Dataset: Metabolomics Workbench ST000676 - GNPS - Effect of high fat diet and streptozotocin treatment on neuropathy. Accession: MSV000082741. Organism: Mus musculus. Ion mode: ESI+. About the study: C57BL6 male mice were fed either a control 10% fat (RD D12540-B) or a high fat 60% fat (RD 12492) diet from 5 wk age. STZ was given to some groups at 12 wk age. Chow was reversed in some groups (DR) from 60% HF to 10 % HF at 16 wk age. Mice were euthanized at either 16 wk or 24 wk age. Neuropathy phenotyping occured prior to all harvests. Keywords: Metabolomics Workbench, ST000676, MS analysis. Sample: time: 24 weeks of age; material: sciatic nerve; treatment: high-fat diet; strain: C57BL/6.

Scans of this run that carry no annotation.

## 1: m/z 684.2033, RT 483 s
# mz | RelativeIntensity
147.0637 | 1
207.0331 | 2
221.0836 | 4
266.9990 | 2
281.0504 | 3
295.1059 | 1
324.9895 | 1
341.0163 | 14
355.0696 | 9
400.9867 | 2
429.0881 | 24
445.1283 | 1
489.0484 | 1
684.2028 | 100

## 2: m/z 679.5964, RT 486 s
# mz | RelativeIntensity
59.0627 | 24
263.2357 | 7
264.2353 | 6
379.2821 | 35
380.2888 | 43
381.3001 | 61
382.3033 | 77
407.3160 | 51
408.3194 | 73
573.4881 | 15
574.4921 | 100
602.5251 | 50
661.6356 | 9
662.5438 | 26

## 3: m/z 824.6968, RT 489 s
# mz | RelativeIntensity
264.2690 | 15
278.2841 | 5
626.6249 | 15
628.6388 | 2
644.6351 | 48
662.6451 | 8
683.5966 | 10
765.5920 | 3
806.6883 | 100
824.6902 | 58

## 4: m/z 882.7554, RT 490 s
# mz | RelativeIntensity
59.0625 | 1
264.2693 | 1
626.6131 | 1
626.6330 | 1
644.6305 | 5
644.6724 | 1
662.6279 | 1
806.6860 | 12
823.5413 | 1
824.6581 | 1
824.6894 | 2
824.7181 | 1
879.9042 | 1
882.7501 | 100

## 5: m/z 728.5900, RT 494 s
# mz | RelativeIntensity
292.3034 | 3
337.2790 | 3
339.2886 | 100
390.2775 | 52
407.3169 | 10
409.3304 | 3
431.3223 | 3
462.2976 | 6
548.5510 | 2
587.5442 | 30
623.5013 | 6
710.5446 | 3
710.5695 | 5
711.5583 | 6

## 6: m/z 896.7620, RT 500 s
# mz | RelativeIntensity
59.0624 | 1
184.0717 | 2
264.2687 | 1
640.6410 | 1
658.6500 | 5
676.6646 | 1
711.6299 | 3
795.6968 | 1
820.6955 | 16
838.7079 | 4
896.7620 | 100

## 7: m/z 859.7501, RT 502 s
# mz | RelativeIntensity
184.0702 | 30
185.0751 | 11
600.5223 | 11
633.6477 | 10
634.6353 | 27
662.6359 | 17
674.6141 | 12
680.6661 | 13
795.6758 | 13
796.6997 | 100
801.6600 | 21
814.6985 | 77
824.6979 | 43
842.7084 | 21

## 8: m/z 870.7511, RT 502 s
# mz | RelativeIntensity
59.0625 | 4
184.0729 | 3
264.2681 | 4
614.6226 | 5
632.6346 | 19
650.6389 | 4
794.6881 | 44
812.6987 | 14
867.9680 | 2
870.7465 | 100

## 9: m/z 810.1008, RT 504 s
# mz | RelativeIntensity
184.0704 | 30
264.2666 | 35
392.2967 | 23
419.3410 | 23
421.3642 | 43
494.4101 | 26
520.4276 | 26
630.6302 | 33
668.6138 | 21
669.6031 | 21
669.6360 | 21
774.6605 | 55
792.6561 | 19
792.6864 | 100

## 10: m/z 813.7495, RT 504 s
# mz | RelativeIntensity
184.0723 | 4
264.2672 | 12
265.2708 | 9
282.2787 | 3
603.6259 | 4
614.6236 | 5
615.6256 | 20
617.6418 | 4
632.6334 | 16
633.6355 | 45
650.6435 | 3
651.6478 | 11
794.6873 | 3
795.6883 | 100

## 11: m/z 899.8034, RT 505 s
# mz | RelativeIntensity
88.1133 | 2
184.0729 | 3
264.2667 | 2
614.6231 | 3
632.6360 | 10
650.6461 | 3
714.6501 | 5
794.6838 | 31
812.6957 | 19
816.6764 | 1
838.6893 | 1
839.6805 | 4
841.7140 | 20
899.7958 | 100

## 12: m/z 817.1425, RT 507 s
# mz | RelativeIntensity
124.9995 | 4
184.0724 | 100
185.0757 | 19
798.6915 | 8
814.0923 | 4

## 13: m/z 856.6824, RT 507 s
# mz | RelativeIntensity
184.0726 | 9
658.6489 | 1
676.6590 | 23
694.6699 | 44
856.6863 | 100

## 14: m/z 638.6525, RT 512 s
# mz | RelativeIntensity
59.0638 | 11
283.2548 | 3
337.2780 | 10
339.2915 | 40
341.3133 | 11
509.2015 | 4
523.4719 | 4
603.5325 | 64
603.5672 | 12
620.6078 | 16
621.2903 | 15
621.3133 | 11
621.5611 | 5
638.6541 | 100

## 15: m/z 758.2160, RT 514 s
# mz | RelativeIntensity
147.0653 | 1
184.0739 | 1
207.0330 | 1
221.0853 | 3
281.0511 | 11
326.9655 | 1
339.2861 | 1
341.0205 | 5
355.0680 | 4
415.0358 | 5
429.0862 | 6
503.1039 | 10
741.2258 | 1
758.2197 | 100

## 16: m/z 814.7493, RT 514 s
# mz | RelativeIntensity
184.0727 | 6
284.2942 | 4
368.3878 | 3
616.6367 | 3
634.6482 | 50
652.6589 | 100
796.6946 | 6

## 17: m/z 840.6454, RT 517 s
# mz | RelativeIntensity
184.0720 | 4
635.5901 | 5
655.5614 | 3
656.6262 | 4
657.5751 | 6
657.6287 | 23
660.6632 | 63
678.6741 | 100
780.6166 | 5
781.6223 | 80
822.7075 | 8

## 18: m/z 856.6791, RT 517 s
# mz | RelativeIntensity
184.0729 | 10
292.2997 | 3
646.6483 | 2
658.6500 | 11
660.6664 | 1
676.6601 | 15
694.6679 | 3
715.6506 | 3
838.7139 | 38
844.6833 | 2
845.6828 | 4
846.6888 | 2
856.6847 | 100

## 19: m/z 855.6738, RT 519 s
# mz | RelativeIntensity
184.0729 | 12
683.6002 | 5
714.6450 | 24
796.5981 | 3
807.5835 | 7
839.6965 | 3
844.6796 | 78
845.6793 | 3
855.6695 | 100

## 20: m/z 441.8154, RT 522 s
# mz | RelativeIntensity
86.0947 | 4
124.9986 | 3
293.1782 | 18
321.2113 | 100
339.2099 | 3
367.3834 | 3
379.2892 | 13
405.3055 | 2
423.3687 | 4
424.4221 | 5
424.4467 | 4
441.8176 | 56

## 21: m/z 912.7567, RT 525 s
# mz | RelativeIntensity
543.3173 | 2
573.4808 | 3
573.5096 | 3
591.4930 | 3
597.4869 | 17
599.5037 | 14
613.4904 | 3
615.5049 | 5
623.5131 | 3
715.6655 | 2
825.5709 | 10
852.6950 | 5
877.7288 | 100
895.7432 | 15

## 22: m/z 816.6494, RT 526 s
# mz | RelativeIntensity
184.0728 | 47
185.0756 | 6
675.6294 | 100
798.6991 | 2

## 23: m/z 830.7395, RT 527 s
# mz | RelativeIntensity
184.0728 | 100
185.0764 | 9
573.4919 | 5
575.5078 | 4
599.4978 | 3
650.6585 | 9
668.6765 | 15
689.6418 | 63
812.6970 | 11
828.0229 | 3

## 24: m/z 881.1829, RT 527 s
# mz | RelativeIntensity
184.0707 | 23
589.4839 | 10
697.6130 | 11
739.6556 | 16
739.6991 | 13
808.6049 | 10
844.6783 | 58
845.6667 | 18
845.6917 | 42
866.6603 | 100
867.6573 | 79
868.6821 | 25
870.7120 | 9
881.1817 | 99

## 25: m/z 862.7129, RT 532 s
# mz | RelativeIntensity
545.4559 | 3
547.4702 | 5
549.4849 | 1
571.4705 | 2
573.4885 | 15
575.5015 | 3
591.4936 | 1
599.5070 | 1
601.5171 | 2
603.5244 | 1
809.7009 | 1
827.7109 | 22
845.7245 | 5
862.7170 | 100

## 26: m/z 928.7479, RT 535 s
# mz | RelativeIntensity
184.0718 | 6
825.5701 | 2
868.6116 | 13
870.6942 | 100
928.7509 | 38

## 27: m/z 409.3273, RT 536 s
# mz | RelativeIntensity
57.0699 | 1
59.0589 | 1
81.0706 | 1
83.0913 | 1
111.1156 | 2
121.0981 | 2
149.0238 | 19
150.0283 | 8
167.0294 | 5
265.2549 | 2
280.1558 | 1
280.1723 | 3
392.2855 | 12
409.3306 | 100

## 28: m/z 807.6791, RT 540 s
# mz | RelativeIntensity
184.0709 | 27
313.2715 | 11
492.4066 | 12
516.4153 | 12
549.4705 | 20
549.4970 | 14
550.4994 | 66
574.4784 | 8
575.5023 | 38
576.5032 | 100
578.5085 | 9
578.5297 | 30
604.5218 | 20
772.6499 | 9

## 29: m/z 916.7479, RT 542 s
# mz | RelativeIntensity
184.0724 | 7
858.6959 | 100
881.7535 | 13
899.7678 | 3
916.7543 | 49

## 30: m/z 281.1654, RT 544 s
# mz | RelativeIntensity
121.0279 | 3
122.0303 | 4
123.0329 | 3
149.0224 | 53
150.0258 | 80
151.0276 | 100
205.0888 | 5
206.0886 | 10
207.0907 | 19
281.1652 | 26

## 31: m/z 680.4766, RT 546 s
# mz | RelativeIntensity
495.2540 | 6
495.2754 | 5
551.3269 | 19
607.3931 | 22
663.4478 | 100
680.4713 | 14

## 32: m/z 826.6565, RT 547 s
# mz | RelativeIntensity
529.3972 | 7
531.4034 | 9
599.4930 | 7
599.5165 | 13
616.5933 | 4
628.6148 | 6
646.6152 | 6
646.6492 | 8
685.5950 | 13
808.6623 | 22
808.6933 | 27
809.5956 | 8
809.6347 | 12
826.6686 | 100

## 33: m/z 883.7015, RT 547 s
# mz | RelativeIntensity
184.0724 | 8
711.6320 | 5
835.6115 | 12
872.7108 | 100
873.7162 | 5
883.6968 | 33

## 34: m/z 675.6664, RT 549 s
# mz | RelativeIntensity
360.3510 | 17
640.6282 | 100
658.6364 | 2
675.6655 | 15

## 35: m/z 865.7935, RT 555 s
# mz | RelativeIntensity
547.4703 | 11
548.4717 | 21
549.4899 | 14
550.4866 | 23
573.4896 | 31
574.4920 | 62
575.5043 | 39
576.5056 | 86
577.5190 | 16
578.5181 | 34
592.5008 | 14
604.5386 | 17
830.7280 | 100
848.7350 | 33

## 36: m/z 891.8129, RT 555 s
# mz | RelativeIntensity
573.4888 | 10
574.4910 | 19
575.5018 | 9
576.5057 | 18
577.5147 | 4
578.5218 | 6
599.5007 | 7
600.5046 | 17
601.5188 | 8
602.5208 | 19
604.5367 | 6
838.7352 | 6
856.7481 | 100
874.7568 | 12

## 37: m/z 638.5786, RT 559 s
# mz | RelativeIntensity
268.3000 | 24
269.3000 | 33
270.3038 | 18
286.3064 | 8
339.2846 | 12
369.3838 | 14
370.3874 | 10
400.3583 | 13
565.2460 | 9
603.5314 | 19
620.6065 | 7
620.6601 | 100
621.2916 | 10
621.6382 | 7

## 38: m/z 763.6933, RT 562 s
# mz | RelativeIntensity
463.3768 | 25
464.3830 | 34
465.3925 | 43
466.3961 | 67
489.3934 | 44
490.3974 | 69
491.4083 | 25
492.4112 | 44
548.4713 | 55
574.4913 | 60
575.5045 | 32
576.5072 | 100
602.5252 | 33
746.6353 | 35

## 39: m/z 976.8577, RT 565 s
# mz | RelativeIntensity
184.0720 | 2
711.6320 | 7
835.6172 | 11
894.6956 | 100

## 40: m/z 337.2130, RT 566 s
# mz | RelativeIntensity
59.0628 | 100
279.0964 | 10
337.2125 | 58

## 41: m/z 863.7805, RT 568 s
# mz | RelativeIntensity
548.4719 | 16
549.4868 | 20
550.4894 | 33
551.5082 | 16
552.5063 | 20
575.5013 | 53
576.5045 | 100
578.5195 | 19
589.4797 | 36
590.4840 | 72
603.5374 | 20
604.5380 | 53
828.7088 | 30
846.7303 | 70

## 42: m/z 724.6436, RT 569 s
# mz | RelativeIntensity
325.3102 | 1
423.3458 | 17
425.3625 | 11
440.4049 | 1
451.3730 | 6
479.4144 | 1
523.4781 | 4
537.4899 | 3
551.5063 | 5
605.5494 | 21
619.5549 | 1
664.4628 | 5
689.6489 | 1
724.6522 | 100

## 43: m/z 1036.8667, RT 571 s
# mz | RelativeIntensity
264.2668 | 3
574.5555 | 12
592.5649 | 11
1018.8654 | 100
1036.8696 | 47

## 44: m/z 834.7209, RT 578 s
# mz | RelativeIntensity
88.1130 | 3
549.4861 | 12
561.4506 | 4
575.5025 | 63
577.5187 | 43
603.5351 | 32
817.6931 | 5
834.7181 | 100

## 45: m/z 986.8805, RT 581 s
# mz | RelativeIntensity
88.1134 | 6
313.2655 | 1
603.5241 | 1
603.5441 | 1
822.6353 | 1
822.6729 | 1
868.7480 | 1
871.6830 | 1
872.6966 | 1
886.7165 | 2
899.7306 | 10
926.6509 | 1
969.6419 | 5
986.8689 | 100

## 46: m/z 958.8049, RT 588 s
# mz | RelativeIntensity
184.0721 | 6
871.6959 | 5
873.6905 | 9
900.7408 | 100
958.8121 | 52

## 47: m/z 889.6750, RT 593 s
# mz | RelativeIntensity
88.1123 | 87
89.1160 | 9
184.0730 | 6
575.5023 | 6
576.5075 | 7
578.5170 | 8
590.4803 | 7
601.5132 | 44
602.5203 | 100
603.5327 | 24
604.5356 | 64
629.5522 | 8
630.5544 | 17
872.7448 | 13

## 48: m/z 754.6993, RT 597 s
# mz | RelativeIntensity
453.4014 | 5
467.4093 | 9
481.4258 | 42
495.4390 | 11
509.4574 | 14
523.4740 | 5
537.4852 | 10
551.4977 | 11
565.5235 | 10
574.5521 | 5
579.5217 | 2
579.5391 | 3
719.6810 | 3
754.6885 | 100

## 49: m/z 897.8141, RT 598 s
# mz | RelativeIntensity
574.4897 | 8
575.4944 | 10
576.4964 | 9
597.4865 | 16
598.4913 | 30
599.5026 | 69
600.5056 | 100
601.5193 | 16
602.5215 | 29
625.5092 | 4
626.5184 | 5
862.7316 | 9
880.7458 | 84
894.9008 | 5

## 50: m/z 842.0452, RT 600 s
# mz | RelativeIntensity
184.0746 | 100
262.2587 | 5
339.2904 | 6
543.4437 | 14
545.4493 | 23
546.4486 | 10
547.4768 | 13
569.4503 | 16
573.4842 | 12
575.5084 | 47
577.5067 | 12
597.4680 | 8
601.5302 | 14
825.7042 | 22

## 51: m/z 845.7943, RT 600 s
# mz | RelativeIntensity
546.4592 | 51
547.4706 | 74
548.4733 | 95
549.4862 | 52
550.4899 | 74
571.4713 | 53
572.4741 | 83
573.4863 | 69
574.4886 | 100
576.5057 | 56
599.5030 | 44
600.5057 | 81
602.5212 | 46
828.7148 | 97

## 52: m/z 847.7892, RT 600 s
# mz | RelativeIntensity
547.4655 | 41
548.4730 | 71
549.4797 | 81
550.4858 | 86
551.4930 | 43
552.4951 | 30
573.4810 | 62
574.4873 | 86
575.4962 | 85
576.5029 | 100
577.5091 | 28
601.5088 | 46
602.5155 | 53
830.7250 | 91

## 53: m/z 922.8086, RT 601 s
# mz | RelativeIntensity
337.2714 | 10
575.4945 | 11
576.5034 | 14
599.5027 | 41
600.5064 | 94
601.5101 | 100
602.5206 | 25
603.5246 | 25
622.4882 | 15
623.4987 | 29
624.5075 | 42
625.5116 | 65
627.5260 | 14
905.7522 | 92

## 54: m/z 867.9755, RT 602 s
# mz | RelativeIntensity
311.2361 | 11
523.4740 | 100
573.4695 | 9
578.5110 | 12
579.5217 | 8
580.5382 | 20
594.5151 | 23
595.4726 | 35
600.5224 | 8
608.5582 | 9
623.4931 | 30
832.7716 | 9
851.7238 | 22
853.7353 | 10

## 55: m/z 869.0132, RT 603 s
# mz | RelativeIntensity
285.2417 | 2
293.2238 | 4
311.2351 | 8
313.2726 | 3
523.4716 | 100
547.4672 | 5
571.4708 | 5
573.4874 | 4
595.4725 | 34
597.4897 | 4
599.5057 | 2
601.5228 | 6
623.5029 | 29
851.7075 | 19

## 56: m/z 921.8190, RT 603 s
# mz | RelativeIntensity
574.4902 | 16
575.5028 | 72
576.5068 | 100
599.5034 | 22
600.5072 | 41
601.5190 | 14
602.5221 | 26
621.4880 | 15
622.4918 | 28
623.5028 | 17
624.5072 | 32
648.5065 | 21
650.5228 | 23
904.7479 | 57

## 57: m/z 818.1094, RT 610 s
# mz | RelativeIntensity
184.0732 | 100
185.0778 | 25
186.0768 | 5
519.4462 | 5
521.4667 | 2
547.4651 | 23
549.4886 | 5
573.4650 | 2
573.4903 | 5
577.5212 | 7
633.5905 | 25
730.5901 | 3

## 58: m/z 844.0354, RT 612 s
# mz | RelativeIntensity
184.0726 | 100
185.0803 | 6
549.4667 | 11
561.4930 | 12
573.4865 | 36
575.5023 | 6
577.5220 | 6
587.5081 | 9
599.5185 | 7
659.5831 | 13
659.6182 | 13
689.6552 | 6
825.7384 | 14
827.7001 | 18

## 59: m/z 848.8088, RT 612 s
# mz | RelativeIntensity
548.4757 | 24
549.4839 | 46
550.4911 | 54
551.4946 | 57
552.5063 | 13
553.5087 | 13
573.4883 | 23
574.4911 | 75
575.4958 | 100
576.5063 | 60
577.5102 | 74
602.5225 | 16
603.5269 | 23
831.7357 | 28

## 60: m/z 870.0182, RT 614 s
# mz | RelativeIntensity
184.0741 | 62
524.4643 | 20
535.4911 | 20
549.4656 | 35
573.4865 | 100
575.5074 | 33
577.5363 | 21
598.5132 | 21
599.5118 | 76
602.5400 | 16
684.6132 | 22
852.7106 | 50
853.7337 | 38
855.7498 | 25

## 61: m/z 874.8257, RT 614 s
# mz | RelativeIntensity
573.4885 | 19
574.4917 | 53
575.4992 | 87
576.5060 | 99
577.5098 | 100
578.5223 | 33
579.5261 | 33
599.5046 | 30
600.5078 | 85
601.5112 | 95
602.5237 | 32
603.5270 | 44
839.7460 | 15
857.7526 | 99

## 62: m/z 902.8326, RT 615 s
# mz | RelativeIntensity
184.0723 | 3
599.5018 | 4
600.5051 | 19
601.5109 | 53
602.5156 | 88
603.5222 | 100
604.5290 | 86
605.5327 | 60
606.5425 | 9
607.5472 | 4
867.7608 | 7
884.7668 | 5
885.7737 | 76
899.9186 | 4

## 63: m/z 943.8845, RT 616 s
# mz | RelativeIntensity
88.1129 | 100
89.1165 | 11
940.8202 | 3

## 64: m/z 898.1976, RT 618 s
# mz | RelativeIntensity
261.2214 | 8
339.2897 | 9
551.5029 | 9
552.5076 | 13
575.5041 | 26
577.5198 | 12
597.4883 | 18
599.5023 | 98
601.5175 | 99
603.5330 | 60
624.5070 | 8
625.5198 | 27
863.7503 | 18
881.7594 | 100

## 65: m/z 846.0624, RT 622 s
# mz | RelativeIntensity
184.0725 | 100
185.0733 | 14
547.4859 | 22
548.4702 | 20
548.5072 | 20
549.4911 | 56
573.4803 | 47
573.5098 | 10
574.4924 | 24
575.5020 | 47
577.5166 | 14
601.5135 | 12
661.6227 | 24
829.6863 | 13

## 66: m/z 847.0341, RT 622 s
# mz | RelativeIntensity
184.0720 | 5
263.2352 | 4
547.4681 | 33
549.4857 | 72
550.4951 | 4
551.5049 | 10
573.4860 | 91
575.5041 | 100
577.5143 | 12
601.5198 | 25
603.5393 | 5
661.6289 | 4
811.7321 | 5
829.7293 | 13

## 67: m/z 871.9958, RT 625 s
# mz | RelativeIntensity
184.0725 | 100
572.4773 | 11
573.4903 | 42
574.4822 | 32
574.5048 | 15
575.5112 | 59
576.5153 | 15
577.5316 | 18
599.5040 | 32
600.5167 | 23
601.5039 | 17
601.5253 | 18
687.6238 | 13
854.7288 | 17

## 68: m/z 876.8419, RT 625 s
# mz | RelativeIntensity
263.2365 | 5
575.5024 | 47
576.5059 | 92
577.5101 | 100
578.5209 | 82
579.5242 | 81
601.5194 | 38
602.5218 | 91
603.5248 | 99
604.5384 | 19
605.5402 | 22
841.7563 | 8
859.7673 | 45
873.9926 | 7

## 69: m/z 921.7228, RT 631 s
# mz | RelativeIntensity
88.1127 | 18
89.1166 | 2
578.5226 | 1
905.7525 | 1
921.7318 | 100

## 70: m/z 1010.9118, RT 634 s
# mz | RelativeIntensity
102.1289 | 14
577.5067 | 10
578.5347 | 3
602.5251 | 3
603.5337 | 7
603.5657 | 5
604.5414 | 6
642.5226 | 3
851.7803 | 4
876.7762 | 8
876.8115 | 17
909.7535 | 8
909.8007 | 3
1010.9178 | 100

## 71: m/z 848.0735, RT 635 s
# mz | RelativeIntensity
184.0724 | 8
548.4937 | 12
549.4952 | 32
550.5002 | 16
551.4825 | 9
551.4994 | 13
573.4884 | 10
574.4892 | 40
575.5004 | 100
576.5090 | 52
577.5030 | 13
577.5302 | 16
662.6046 | 11
830.7305 | 11

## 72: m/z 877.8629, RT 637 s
# mz | RelativeIntensity
265.2518 | 6
266.2556 | 3
575.5023 | 30
576.5049 | 43
577.5157 | 79
578.5195 | 100
579.5321 | 23
580.5345 | 33
603.5322 | 65
604.5359 | 88
605.5519 | 7
606.5492 | 15
860.7792 | 20
875.0040 | 6

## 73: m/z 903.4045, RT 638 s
# mz | RelativeIntensity
265.2520 | 6
339.2892 | 4
575.5028 | 4
577.5186 | 4
601.5173 | 46
602.5226 | 19
603.5320 | 100
604.5366 | 45
605.5472 | 43
606.5519 | 17
629.5505 | 7
630.5543 | 3
885.7910 | 11
886.7940 | 10

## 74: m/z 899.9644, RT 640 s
# mz | RelativeIntensity
184.0722 | 5
263.2349 | 3
577.5184 | 6
578.5186 | 10
599.5041 | 37
600.5041 | 78
601.5177 | 81
602.5217 | 100
603.5322 | 22
604.5370 | 11
626.5233 | 5
864.7471 | 6
882.7628 | 53
883.7714 | 5

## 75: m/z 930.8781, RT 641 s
# mz | RelativeIntensity
601.5180 | 20
602.5214 | 53
603.5264 | 62
604.5369 | 48
605.5400 | 49
628.5374 | 14
629.5469 | 46
630.5522 | 91
631.5560 | 100
632.5690 | 48
633.5716 | 52
895.8033 | 9
913.8117 | 61
927.8636 | 6

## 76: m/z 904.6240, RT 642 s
# mz | RelativeIntensity
265.2515 | 4
577.5159 | 9
601.5189 | 20
602.5216 | 52
603.5294 | 80
604.5358 | 100
605.5413 | 88
606.5530 | 45
607.5547 | 40
630.5531 | 5
631.5612 | 11
869.7875 | 4
887.7975 | 28
901.9361 | 5

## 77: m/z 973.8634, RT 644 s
# mz | RelativeIntensity
88.1130 | 100
89.1161 | 11
603.5380 | 4
872.7142 | 9
970.7830 | 4

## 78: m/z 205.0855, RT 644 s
# mz | RelativeIntensity
65.0435 | 4
93.0365 | 5
119.9802 | 4
121.0282 | 9
122.9396 | 3
149.0218 | 100
163.9677 | 11
169.9673 | 10
170.0893 | 5
170.9673 | 5
186.9939 | 4
187.9977 | 5
205.0885 | 6

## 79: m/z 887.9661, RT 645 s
# mz | RelativeIntensity
184.0728 | 6
577.5232 | 4
587.5345 | 45
588.5400 | 77
589.5545 | 46
590.5564 | 100
601.5110 | 14
602.5190 | 28
603.5308 | 44
604.5381 | 6
605.5474 | 71
631.5659 | 7
869.7919 | 4
870.7891 | 47

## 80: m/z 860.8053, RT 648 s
# mz | RelativeIntensity
184.0722 | 3
537.5168 | 2
561.5214 | 33
563.5344 | 76
575.5052 | 8
577.5291 | 5
587.5394 | 26
589.5162 | 3
589.5598 | 3
601.5178 | 8
603.5344 | 5
675.6256 | 7
843.7864 | 19
860.7968 | 100

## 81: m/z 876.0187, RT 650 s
# mz | RelativeIntensity
184.0734 | 2
263.2384 | 3
574.4885 | 2
575.5018 | 55
576.5065 | 100
577.5170 | 44
578.5221 | 68
601.5173 | 38
602.5219 | 91
603.5307 | 16
604.5379 | 20
690.6507 | 11
840.7568 | 2
858.7587 | 20

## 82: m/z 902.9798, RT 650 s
# mz | RelativeIntensity
265.2521 | 3
339.2885 | 2
575.5015 | 2
577.5183 | 3
601.5192 | 30
602.5219 | 5
603.5333 | 100
604.5387 | 3
605.5483 | 28
629.5489 | 5
885.7902 | 12

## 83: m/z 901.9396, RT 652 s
# mz | RelativeIntensity
184.0720 | 3
599.5072 | 2
600.5070 | 5
601.5189 | 55
602.5229 | 100
603.5350 | 30
604.5382 | 54
628.5410 | 2
866.7691 | 3
884.7801 | 23
898.9245 | 2

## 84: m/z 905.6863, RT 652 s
# mz | RelativeIntensity
265.2529 | 6
576.5068 | 5
577.5195 | 8
578.5233 | 13
603.5334 | 85
604.5375 | 84
605.5485 | 99
606.5522 | 100
607.5695 | 23
608.5669 | 32
631.5671 | 9
632.5705 | 19
888.8123 | 20
902.9496 | 7

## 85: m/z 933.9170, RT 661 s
# mz | RelativeIntensity
577.5188 | 16
578.5225 | 25
603.5347 | 24
604.5384 | 40
605.5499 | 66
606.5525 | 93
631.5649 | 62
632.5689 | 90
633.5812 | 71
634.5834 | 100
659.5974 | 13
660.6000 | 31
916.8425 | 20
930.8834 | 7

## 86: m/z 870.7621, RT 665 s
# mz | RelativeIntensity
184.0713 | 32
549.4841 | 5
571.4750 | 16
571.5446 | 7
573.4857 | 100
573.5563 | 42
575.5006 | 39
575.5659 | 8
597.4869 | 30
599.5020 | 75
601.5191 | 9
685.6028 | 10
835.7137 | 6
853.7234 | 73

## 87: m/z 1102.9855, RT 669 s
# mz | RelativeIntensity
547.4703 | 3
549.4850 | 8
551.5012 | 4
573.4846 | 6
575.5017 | 11
577.5165 | 11
603.5310 | 2
803.7084 | 5
805.7269 | 2
829.7254 | 26
831.7440 | 3
857.7546 | 2
1085.9653 | 5
1102.9907 | 100

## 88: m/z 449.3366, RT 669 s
# mz | RelativeIntensity
59.0613 | 64
102.1273 | 2
171.1480 | 2
381.0526 | 2
449.3395 | 100

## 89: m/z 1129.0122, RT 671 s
# mz | RelativeIntensity
551.4994 | 1
573.4890 | 6
575.5021 | 14
577.5158 | 11
599.5023 | 4
601.5200 | 4
603.5366 | 3
829.7335 | 8
831.7453 | 4
837.7214 | 1
855.7441 | 33
857.7576 | 2
1111.9879 | 5
1129.0140 | 100

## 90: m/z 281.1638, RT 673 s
# mz | RelativeIntensity
121.0276 | 3
122.0312 | 4
123.0324 | 3
149.0222 | 58
150.0256 | 83
151.0276 | 100
205.0875 | 4
206.0874 | 8
207.0913 | 18
281.1640 | 25

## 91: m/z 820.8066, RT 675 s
# mz | RelativeIntensity
521.4553 | 37
521.5288 | 35
523.4712 | 49
535.5493 | 5
547.4749 | 100
547.5446 | 57
549.4854 | 88
549.5573 | 25
561.5609 | 4
575.5032 | 82
575.5665 | 7
577.5185 | 13
603.5383 | 15
803.7563 | 4
